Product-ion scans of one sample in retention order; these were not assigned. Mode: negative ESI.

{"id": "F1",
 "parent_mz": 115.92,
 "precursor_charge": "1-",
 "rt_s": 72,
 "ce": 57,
 "ms2": {"72.05": 3,"73.03": 2,"95.76": 1,"98.02": 4,"99.93": 100,"100.93": 1,"115.92": 39,"116.03": 1,"116.04": 2,"116.07": 3}}

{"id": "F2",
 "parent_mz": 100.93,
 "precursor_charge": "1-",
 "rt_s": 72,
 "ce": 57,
 "ms2": {"99.91": 2,"99.93": 100,"100.93": 8,"100.93": 1,"100.95": 1,"100.96": 1}}

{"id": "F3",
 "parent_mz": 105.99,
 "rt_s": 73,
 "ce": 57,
 "ms2": {"60.00": 100,"62.24": 3,"67.88": 4,"93.58": 3,"105.99": 13}}

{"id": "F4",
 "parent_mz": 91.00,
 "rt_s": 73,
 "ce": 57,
 "ms2": {"51.86": 29,"52.70": 28,"59.07": 31,"71.89": 35,"88.81": 31,"90.93": 100,"91.03": 86}}

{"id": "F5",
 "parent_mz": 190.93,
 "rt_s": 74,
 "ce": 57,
 "ms2": {"58.96": 2,"61.99": 2,"87.93": 22,"102.95": 100,"102.97": 1,"103.92": 19,"104.93": 1,"105.94": 3,"106.94": 2,"119.91": 2,"123.95": 20,"145.86": 1,"146.94": 56,"147.94": 1,"162.89": 1}}

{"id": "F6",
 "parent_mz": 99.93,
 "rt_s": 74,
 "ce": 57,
 "ms2": {"99.93": 100,"100.00": 1}}

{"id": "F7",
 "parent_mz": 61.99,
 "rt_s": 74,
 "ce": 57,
 "ms2": {"61.99": 100}}

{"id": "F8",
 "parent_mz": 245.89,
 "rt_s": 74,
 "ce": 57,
 "ms2": {"61.99": 100,"63.99": 1,"91.92": 2,"99.93": 2,"153.91": 3,"199.90": 14,"245.89": 31}}

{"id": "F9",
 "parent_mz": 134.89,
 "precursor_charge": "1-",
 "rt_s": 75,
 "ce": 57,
 "ms2": {"62.01": 1,"63.00": 1,"65.75": 1,"99.93": 19,"100.93": 1,"134.87": 8,"134.89": 100,"134.92": 1}}

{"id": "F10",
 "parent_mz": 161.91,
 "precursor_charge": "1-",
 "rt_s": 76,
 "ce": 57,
 "ms2": {"61.99": 8,"99.93": 22,"100.93": 2,"115.92": 100,"115.95": 2,"116.92": 4,"117.93": 3,"118.92": 3,"161.91": 17,"161.94": 1}}

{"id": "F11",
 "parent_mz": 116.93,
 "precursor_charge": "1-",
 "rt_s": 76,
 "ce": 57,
 "ms2": {"73.03": 4,"99.90": 1,"99.93": 73,"100.93": 4,"116.90": 1,"116.93": 100,"116.95": 2}}

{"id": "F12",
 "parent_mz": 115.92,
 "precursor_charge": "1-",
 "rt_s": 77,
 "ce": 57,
 "ms2": {"55.47": 2,"62.90": 2,"69.64": 2,"74.72": 2,"98.03": 3,"99.93": 100,"115.92": 61,"116.03": 2,"116.04": 2,"116.07": 5}}

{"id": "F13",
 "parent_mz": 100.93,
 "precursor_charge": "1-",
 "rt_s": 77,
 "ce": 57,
 "ms2": {"99.90": 1,"99.93": 100,"100.93": 5,"100.93": 1}}

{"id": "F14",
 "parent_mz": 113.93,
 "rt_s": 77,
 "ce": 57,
 "ms2": {"54.12": 7,"55.24": 9,"67.68": 7,"69.62": 8,"83.09": 8,"97.93": 100,"104.91": 10,"113.93": 57,"114.06": 20}}

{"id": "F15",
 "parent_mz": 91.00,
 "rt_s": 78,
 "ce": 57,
 "ms2": {"52.49": 41,"52.57": 39,"61.00": 41,"69.52": 41,"90.93": 86,"91.03": 100}}

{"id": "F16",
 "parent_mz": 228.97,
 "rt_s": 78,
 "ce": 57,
 "ms2": {"52.62": 5,"61.99": 16,"96.49": 7,"97.93": 8,"99.93": 31,"107.02": 7,"115.92": 26,"167.14": 19,"181.90": 11,"197.68": 7,"199.85": 11,"211.13": 11,"222.04": 7,"229.14": 100}}

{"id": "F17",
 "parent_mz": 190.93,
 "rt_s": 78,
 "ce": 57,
 "ms2": {"58.96": 2,"59.22": 1,"61.99": 1,"87.93": 27,"99.93": 1,"102.93": 2,"102.95": 100,"103.92": 17,"103.95": 1,"104.93": 1,"105.94": 6,"106.94": 2,"119.92": 3,"123.95": 27,"133.18": 1,"146.90": 1,"146.94": 47,"162.89": 2,"190.93": 1,"191.11": 1}}

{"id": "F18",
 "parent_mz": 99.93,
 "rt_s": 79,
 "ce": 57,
 "ms2": {"97.93": 1,"99.93": 100,"99.95": 1}}

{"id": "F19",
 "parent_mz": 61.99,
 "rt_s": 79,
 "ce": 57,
 "ms2": {"61.99": 100}}

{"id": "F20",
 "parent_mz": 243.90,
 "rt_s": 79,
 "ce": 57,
 "ms2": {"61.99": 100,"67.28": 2,"69.25": 2,"75.79": 2,"89.18": 2,"99.93": 7,"103.25": 2,"119.92": 2,"122.31": 2,"128.20": 1,"136.23": 1,"151.91": 2,"163.51": 1,"166.60": 2,"197.91": 17,"203.97": 1,"243.90": 41}}

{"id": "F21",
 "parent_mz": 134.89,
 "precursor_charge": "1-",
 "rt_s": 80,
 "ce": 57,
 "ms2": {"56.29": 1,"99.93": 22,"100.93": 1,"134.86": 4,"134.89": 100,"134.92": 2}}

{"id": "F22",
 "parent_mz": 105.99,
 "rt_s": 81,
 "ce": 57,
 "ms2": {"51.94": 4,"52.27": 4,"60.00": 100,"105.99": 12}}

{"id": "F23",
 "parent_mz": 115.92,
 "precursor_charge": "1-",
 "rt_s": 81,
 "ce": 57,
 "ms2": {"50.66": 2,"60.32": 2,"61.49": 2,"72.05": 3,"73.03": 3,"74.49": 3,"91.30": 2,"93.55": 2,"98.03": 4,"99.93": 100,"115.92": 79,"116.07": 5}}

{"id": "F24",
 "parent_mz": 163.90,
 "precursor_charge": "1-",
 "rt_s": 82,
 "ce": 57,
 "ms2": {"61.12": 5,"61.99": 30,"72.01": 18,"89.93": 17,"99.93": 16,"101.37": 5,"115.92": 45,"116.93": 100,"117.93": 4,"118.90": 5,"119.91": 6,"125.77": 5,"134.89": 73,"147.05": 43,"164.07": 24}}

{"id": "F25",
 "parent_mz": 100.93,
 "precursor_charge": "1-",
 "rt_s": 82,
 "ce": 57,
 "ms2": {"99.93": 100,"100.93": 5,"100.93": 2,"100.96": 1}}

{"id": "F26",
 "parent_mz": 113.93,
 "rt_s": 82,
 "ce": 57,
 "ms2": {"54.32": 10,"64.56": 8,"92.70": 10,"97.93": 100,"111.93": 8,"113.93": 73,"114.06": 12}}

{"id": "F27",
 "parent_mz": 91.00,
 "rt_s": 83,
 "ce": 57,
 "ms2": {"50.43": 41,"54.62": 46,"81.36": 39,"90.93": 100,"91.03": 82}}

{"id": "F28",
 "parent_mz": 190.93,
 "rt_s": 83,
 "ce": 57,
 "ms2": {"58.96": 2,"79.76": 1,"87.93": 26,"92.35": 1,"102.93": 1,"102.95": 100,"103.92": 21,"104.93": 2,"105.94": 5,"106.94": 1,"119.92": 2,"123.95": 23,"146.90": 2,"146.94": 65,"162.89": 1}}

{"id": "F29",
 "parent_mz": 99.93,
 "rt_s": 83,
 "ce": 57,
 "ms2": {"97.93": 1,"99.93": 100}}

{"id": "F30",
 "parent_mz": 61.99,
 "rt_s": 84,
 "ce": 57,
 "ms2": {"61.99": 100}}

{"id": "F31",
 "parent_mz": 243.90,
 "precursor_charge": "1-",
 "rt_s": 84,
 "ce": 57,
 "ms2": {"61.99": 100,"89.93": 3,"99.93": 3,"101.16": 1,"119.92": 2,"151.91": 3,"169.01": 1,"197.91": 17,"200.86": 2,"223.56": 1,"224.12": 1,"243.79": 2,"243.87": 2,"243.90": 37}}

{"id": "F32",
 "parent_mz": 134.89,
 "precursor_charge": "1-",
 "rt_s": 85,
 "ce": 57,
 "ms2": {"59.64": 1,"63.64": 1,"78.39": 1,"99.93": 20,"114.88": 1,"118.23": 1,"122.00": 2,"131.13": 1,"134.87": 11,"134.89": 100,"134.93": 2}}

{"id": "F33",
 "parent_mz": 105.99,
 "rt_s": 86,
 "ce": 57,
 "ms2": {"60.00": 100,"74.91": 3,"87.72": 3,"94.05": 3,"102.19": 3,"105.99": 11}}

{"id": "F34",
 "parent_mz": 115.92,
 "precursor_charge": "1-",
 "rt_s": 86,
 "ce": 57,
 "ms2": {"58.45": 2,"72.05": 3,"73.03": 4,"84.71": 2,"98.02": 6,"99.93": 100,"100.93": 2,"115.92": 76,"116.07": 5}}

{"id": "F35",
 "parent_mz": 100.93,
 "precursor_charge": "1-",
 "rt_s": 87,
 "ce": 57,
 "ms2": {"99.93": 100,"99.95": 2,"100.93": 6,"100.93": 1}}

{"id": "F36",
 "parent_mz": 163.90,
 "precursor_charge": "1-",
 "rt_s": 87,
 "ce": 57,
 "ms2": {"52.21": 4,"57.73": 5,"61.99": 31,"66.61": 4,"70.68": 4,"72.01": 9,"72.06": 4,"80.34": 4,"89.93": 21,"99.93": 15,"112.75": 5,"115.92": 44,"116.93": 100,"117.92": 6,"117.93": 6,"119.91": 9,"119.92": 6,"120.05": 5,"134.89": 65,"134.93": 5,"135.42": 4,"136.63": 5,"147.05": 29,"164.07": 19}}

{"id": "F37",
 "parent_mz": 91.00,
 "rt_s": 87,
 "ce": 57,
 "ms2": {"90.93": 100}}

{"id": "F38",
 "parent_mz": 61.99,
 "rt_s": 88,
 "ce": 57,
 "ms2": {"61.99": 100}}

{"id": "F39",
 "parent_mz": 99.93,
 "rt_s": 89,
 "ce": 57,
 "ms2": {"90.03": 1,"99.93": 100,"99.95": 1}}

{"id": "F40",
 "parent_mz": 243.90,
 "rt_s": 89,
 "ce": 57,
 "ms2": {"61.99": 100,"89.93": 2,"99.93": 3,"119.92": 1,"151.91": 2,"197.91": 17,"243.79": 1,"243.84": 1,"243.90": 44,"243.93": 2}}

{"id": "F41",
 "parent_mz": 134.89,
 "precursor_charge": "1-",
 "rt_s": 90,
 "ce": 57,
 "ms2": {"65.01": 1,"78.18": 1,"83.42": 1,"85.51": 1,"97.87": 1,"99.93": 22,"134.87": 12,"134.89": 100}}

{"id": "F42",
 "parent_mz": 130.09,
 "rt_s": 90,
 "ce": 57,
 "ms2": {"56.39": 5,"61.99": 10,"65.74": 5,"67.81": 5,"86.06": 10,"99.93": 100,"100.93": 10,"112.04": 5,"113.93": 5,"115.92": 40,"116.93": 26,"130.09": 77}}

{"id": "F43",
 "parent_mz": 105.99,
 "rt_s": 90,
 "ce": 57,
 "ms2": {"54.62": 3,"59.40": 3,"60.00": 100,"102.07": 3,"105.99": 13}}

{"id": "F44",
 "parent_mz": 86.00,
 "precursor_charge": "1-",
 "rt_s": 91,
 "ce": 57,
 "ms2": {"51.69": 5,"52.78": 4,"54.02": 5,"67.05": 5,"86.00": 100}}

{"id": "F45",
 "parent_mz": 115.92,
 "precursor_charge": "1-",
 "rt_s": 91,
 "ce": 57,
 "ms2": {"68.18": 2,"72.05": 6,"72.05": 2,"73.03": 4,"98.03": 5,"99.93": 100,"99.95": 2,"115.92": 73,"116.03": 2,"116.07": 4}}

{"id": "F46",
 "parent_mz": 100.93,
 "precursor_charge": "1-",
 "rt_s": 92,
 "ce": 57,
 "ms2": {"99.90": 1,"99.93": 100,"100.93": 6,"100.93": 1,"100.95": 1,"100.96": 1}}

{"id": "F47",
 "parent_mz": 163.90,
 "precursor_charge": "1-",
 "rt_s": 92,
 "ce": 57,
 "ms2": {"55.69": 4,"57.57": 4,"57.95": 4,"61.03": 4,"61.99": 34,"63.51": 4,"63.55": 4,"64.12": 4,"72.01": 8,"89.93": 20,"91.94": 4,"99.93": 12,"115.92": 48,"116.93": 100,"117.92": 5,"119.91": 6,"119.92": 6,"120.05": 5,"134.89": 65,"147.05": 36,"164.07": 26}}

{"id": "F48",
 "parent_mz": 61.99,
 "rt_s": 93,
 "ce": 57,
 "ms2": {"61.99": 100}}

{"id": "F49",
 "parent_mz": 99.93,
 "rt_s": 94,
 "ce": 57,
 "ms2": {"82.11": 1,"99.93": 100,"99.95": 1}}

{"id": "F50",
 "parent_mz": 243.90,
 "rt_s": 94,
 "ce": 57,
 "ms2": {"61.99": 100,"74.70": 1,"89.93": 3,"98.59": 1,"99.93": 2,"119.92": 1,"151.91": 3,"197.91": 18,"243.90": 42,"243.93": 1}}

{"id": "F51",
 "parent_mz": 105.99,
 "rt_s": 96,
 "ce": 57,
 "ms2": {"60.00": 100,"88.05": 2,"105.99": 12}}

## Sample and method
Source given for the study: Eggerthella lenta
Acquired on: Thermo Q Exactive HF hybrid Orbitrap
Run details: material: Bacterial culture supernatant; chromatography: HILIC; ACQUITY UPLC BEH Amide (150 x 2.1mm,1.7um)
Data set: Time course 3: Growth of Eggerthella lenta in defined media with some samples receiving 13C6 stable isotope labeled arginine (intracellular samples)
